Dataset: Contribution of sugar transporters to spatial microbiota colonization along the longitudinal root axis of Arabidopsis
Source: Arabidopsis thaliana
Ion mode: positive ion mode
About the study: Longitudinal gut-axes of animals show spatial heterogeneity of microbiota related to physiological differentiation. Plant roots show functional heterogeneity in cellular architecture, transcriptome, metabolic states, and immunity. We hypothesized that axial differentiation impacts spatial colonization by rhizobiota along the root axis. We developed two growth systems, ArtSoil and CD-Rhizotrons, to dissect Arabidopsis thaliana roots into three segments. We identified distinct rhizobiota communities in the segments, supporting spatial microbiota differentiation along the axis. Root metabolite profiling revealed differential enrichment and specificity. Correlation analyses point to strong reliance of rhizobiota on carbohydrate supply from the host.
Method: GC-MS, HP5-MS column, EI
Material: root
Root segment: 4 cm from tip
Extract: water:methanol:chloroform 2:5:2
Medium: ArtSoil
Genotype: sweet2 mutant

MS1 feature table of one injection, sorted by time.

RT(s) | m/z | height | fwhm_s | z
1201 | 159.0 | 2.3e3 | 2 | -
1201 | 70.1 | 2.0e3 | 2 | -
1201 | 112.1 | 2.0e3 | 2 | -
1201 | 297.2 | 2.0e3 | 1 | 1
1201 | 139.0 | 1.9e3 | 2 | -
1201 | 246.0 | 1.8e3 | 1 | -
1201 | 84.0 | 1.7e3 | 2 | -
1201 | 201.1 | 7.0e3 | 2 | 1
1201 | 313.2 | 4.7e3 | 2 | 1
1201 | 329.2 | 4.3e3 | 2 | 1
1201 | 213.1 | 3.8e3 | 1 | 1
1201 | 111.1 | 3.7e3 | 2 | -
1201 | 83.0 | 3.2e3 | 2 | -
1201 | 97.0 | 3.0e3 | 2 | -
1201 | 98.0 | 2.5e3 | 2 | -
1201 | 85.0 | 2.5e3 | 3 | -
1201 | 109.0 | 1.8e3 | 2 | -
1201 | 82.1 | 1.7e3 | 2 | -
1201 | 469.3 | 1.5e3 | 2 | 1
1201 | 228.0 | 1.4e3 | 1 | -
1201 | 123.0 | 1.2e3 | 2 | -
1201 | 172.0 | 1.3e3 | 2 | -
1201 | 367.3 | 1.2e3 | 2 | 1
1206 | 98.1 | 4.5e3 | 2 | -
1206 | 159.0 | 3.8e3 | 2 | -
1206 | 145.0 | 3.6e3 | 2 | -
1206 | 113.0 | 3.1e3 | 2 | -
1206 | 84.0 | 3.0e3 | 2 | -
1206 | 246.1 | 2.6e3 | 2 | -
1206 | 172.0 | 2.3e3 | 2 | -
1206 | 330.2 | 2.1e3 | 2 | -
1206 | 123.0 | 2.0e3 | 2 | -
1206 | 82.0 | 2.0e3 | 2 | -
1206 | 313.2 | 8.7e3 | 2 | 1
1206 | 213.1 | 5.1e3 | 2 | 1
1206 | 97.0 | 4.6e3 | 2 | -
1206 | 85.1 | 4.3e3 | 3 | -
1206 | 247.1 | 3.4e3 | 2 | 1
1206 | 169.1 | 2.7e3 | 2 | -
1206 | 229.1 | 2.7e3 | 2 | -
1206 | 81.0 | 2.7e3 | 3 | -
1206 | 231.1 | 2.6e3 | 2 | -
1206 | 469.4 | 2.0e3 | 2 | -
1206 | 170.0 | 1.7e3 | 2 | -
1206 | 328.1 | 1.3e3 | 3 | -
1206 | 137.0 | 1.2e3 | 3 | -
1206 | 129.0 | 7.7e3 | 2 | -
1206 | 111.1 | 7.2e3 | 2 | -
1206 | 117.0 | 6.3e3 | 3 | -
1206 | 83.1 | 5.6e3 | 2 | -
1206 | 71.1 | 5.6e3 | 2 | -
1206 | 132.0 | 4.4e3 | 2 | -
1206 | 95.1 | 3.6e3 | 2 | -
1206 | 143.0 | 3.2e3 | 2 | -
1206 | 70.0 | 3.1e3 | 2 | -
1206 | 109.1 | 2.8e3 | 2 | -
1206 | 139.0 | 2.6e3 | 2 | -
1206 | 67.0 | 2.6e3 | 3 | -
1206 | 297.2 | 2.5e3 | 2 | 1
1206 | 91.0 | 2.4e3 | 3 | -
1206 | 99.0 | 2.3e3 | 3 | -
1206 | 215.1 | 1.9e3 | 2 | -
1206 | 228.1 | 1.9e3 | 2 | -
1206 | 116.0 | 1.6e3 | 2 | -
1206 | 238.2 | 1.6e3 | 2 | -
1206 | 206.1 | 1.6e3 | 3 | -
1206 | 141.0 | 1.4e3 | 2 | -
1206 | 257.0 | 1.3e3 | 2 | -
1206 | 125.1 | 1.3e3 | 2 | -
1206 | 68.1 | 1.3e3 | 2 | -
1206 | 219.0 | 1.2e3 | 3 | -
1206 | 243.0 | 1.1e3 | 2 | -
1207 | 329.2 | 6.3e3 | 2 | -
1207 | 157.0 | 2.8e3 | 2 | -
1207 | 173.0 | 2.6e3 | 2 | -
1207 | 386.3 | 2.3e3 | 2 | 1
1207 | 296.2 | 1.9e3 | 1 | -
1207 | 171.0 | 1.9e3 | 2 | -
1207 | 367.3 | 1.9e3 | 2 | -
1207 | 421.1 | 1.4e3 | 2 | 1
1207 | 93.0 | 1.4e3 | 4 | -
1207 | 157.9 | 1.3e3 | 3 | -
1207 | 185.1 | 5.2e3 | 2 | 1
1207 | 205.0 | 3.0e3 | 2 | -
1207 | 112.0 | 3.0e3 | 2 | -
1207 | 156.0 | 2.8e3 | 2 | -
1207 | 72.0 | 1.5e3 | 5 | -
1207 | 154.1 | 1.3e3 | 3 | -
1212 | 203.0 | 1.3e3 | 2 | -
1220 | 295.0 | 1.4e3 | 2 | -
1220 | 221.0 | 2.5e3 | 2 | -
1227 | 399.3 | 1.9e3 | 2 | 1
1227 | 315.0 | 1.3e3 | 2 | -
1231 | 242.0 | 1.7e3 | 2 | -
1231 | 243.0 | 1.2e3 | 2 | -
1232 | 179.0 | 3.9e3 | 2 | -
1232 | 156.0 | 3.6e3 | 2 | -
1232 | 391.0 | 1.6e3 | 2 | 1
1232 | 313.0 | 1.5e3 | 2 | -
1232 | 218.1 | 7.8e3 | 2 | -
1232 | 373.0 | 5.4e3 | 2 | 1
1232 | 389.0 | 5.3e3 | 2 | -
1232 | 452.1 | 5.3e3 | 2 | 1
1232 | 466.1 | 3.5e3 | 2 | -
1232 | 390.0 | 3.2e3 | 2 | -
1232 | 187.0 | 2.2e3 | 1 | -
1232 | 157.0 | 1.9e3 | 5 | -
1232 | 375.0 | 1.8e3 | 2 | -
1232 | 310.9 | 1.7e3 | 2 | -
1232 | 529.2 | 3.7e3 | 2 | 1
1232 | 467.1 | 3.5e3 | 2 | 1
1232 | 219.0 | 2.4e3 | 2 | 1
1234 | 93.0 | 1.2e3 | 4 | -
1234 | 70.1 | 1.0e4 | 2 | -
1234 | 83.1 | 6.1e3 | 2 | -
1234 | 84.1 | 4.4e3 | 2 | -
1234 | 166.1 | 2.5e3 | 2 | -
1234 | 125.0 | 2.4e3 | 2 | -
1234 | 158.1 | 2.2e3 | 2 | -
1234 | 202.0 | 1.3e3 | 5 | -
1234 | 183.9 | 1.1e3 | 3 | -
1235 | 71.1 | 1.0e4 | 2 | -
1235 | 113.1 | 5.6e3 | 2 | 1
1235 | 98.0 | 4.8e3 | 2 | -
1235 | 143.1 | 3.7e3 | 2 | -
1235 | 97.0 | 3.6e3 | 2 | -
1235 | 139.1 | 3.0e3 | 2 | 1
1235 | 203.1 | 2.9e3 | 2 | -
1235 | 297.2 | 2.9e3 | 2 | 1
1235 | 315.1 | 1.8e3 | 2 | -
1235 | 82.0 | 1.7e3 | 2 | -
1235 | 81.0 | 1.7e3 | 3 | -
1235 | 121.0 | 1.7e3 | 2 | -
1235 | 111.0 | 1.6e3 | 2 | -
1235 | 138.0 | 1.3e3 | 2 | -
1235 | 167.0 | 1.2e3 | 2 | -
1235 | 166.0 | 2.7e3 | 2 | -
1235 | 116.0 | 2.0e3 | 2 | -
1235 | 101.0 | 1.7e3 | 3 | -
1235 | 169.0 | 1.3e3 | 3 | -
1235 | 361.2 | 7.4e3 | 2 | 1
1235 | 271.1 | 1.5e3 | 2 | 1
1235 | 117.0 | 4.7e3 | 2 | -
1235 | 161.0 | 1.9e3 | 2 | -
1237 | 219.1 | 2.2e3 | 2 | -
1237 | 245.1 | 1.4e3 | 2 | -
1237 | 155.0 | 2.7e3 | 2 | -
1237 | 232.1 | 1.6e3 | 2 | -
1239 | 144.0 | 1.2e3 | 2 | -
1240 | 217.1 | 8.1e3 | 2 | -
1240 | 169.0 | 2.0e3 | 2 | -
1240 | 206.1 | 1.9e3 | 3 | -
1240 | 243.0 | 1.6e3 | 2 | -
1240 | 319.1 | 1.2e3 | 3 | -
1240 | 205.0 | 3.8e3 | 2 | -
1240 | 271.0 | 1.8e3 | 2 | -
1240 | 333.0 | 1.4e3 | 2 | -
1243 | 117.0 | 5.2e3 | 3 | -
1243 | 129.0 | 2.9e3 | 3 | -
1243 | 425.4 | 2.8e3 | 2 | 1
1243 | 132.0 | 3.3e3 | 3 | -
1243 | 361.1 | 3.2e3 | 2 | -
1243 | 118.0 | 1.1e3 | 4 | -
1244 | 578.1 | 1.5e3 | 2 | -
1244 | 265.0 | 9.0e3 | 2 | -
1244 | 325.0 | 8.6e3 | 2 | 1
1244 | 205.0 | 7.3e3 | 2 | -
1244 | 279.1 | 6.9e3 | 2 | -
1244 | 339.0 | 5.4e3 | 2 | -
1244 | 145.0 | 4.8e3 | 3 | -
1244 | 403.0 | 4.4e3 | 2 | 1
1244 | 461.0 | 4.1e3 | 2 | 1
1244 | 248.9 | 2.2e3 | 3 | -
1244 | 250.9 | 2.0e3 | 2 | -
1244 | 322.9 | 1.5e3 | 2 | -
1244 | 533.0 | 1.4e3 | 2 | 1
1244 | 235.0 | 1.4e3 | 2 | -
1244 | 462.9 | 1.3e3 | 2 | 1
1244 | 460.0 | 1.2e3 | 1 | -
1244 | 299.0 | 1.2e3 | 3 | -
1244 | 224.9 | 1.2e3 | 2 | -
1244 | 399.0 | 5.6e3 | 2 | -
1244 | 413.0 | 3.6e3 | 2 | 1
1244 | 280.1 | 3.0e3 | 2 | -
1244 | 266.0 | 3.0e3 | 2 | -
1244 | 206.0 | 2.9e3 | 3 | -
1244 | 400.0 | 2.6e3 | 2 | -
1244 | 353.0 | 2.5e3 | 2 | -
1244 | 535.0 | 2.5e3 | 2 | 1
1244 | 340.1 | 2.3e3 | 2 | -
1244 | 87.0 | 2.2e3 | 3 | -
1244 | 219.0 | 1.9e3 | 2 | -
1244 | 150.0 | 1.8e3 | 3 | -
1244 | 487.0 | 1.6e3 | 2 | 1
1244 | 491.1 | 1.4e3 | 2 | 1
1244 | 443.1 | 1.4e3 | 2 | -
1244 | 537.0 | 1.3e3 | 2 | 1
1244 | 477.0 | 1.3e3 | 2 | -
1244 | 563.1 | 1.2e3 | 2 | -
1244 | 193.9 | 1.2e3 | 4 | -
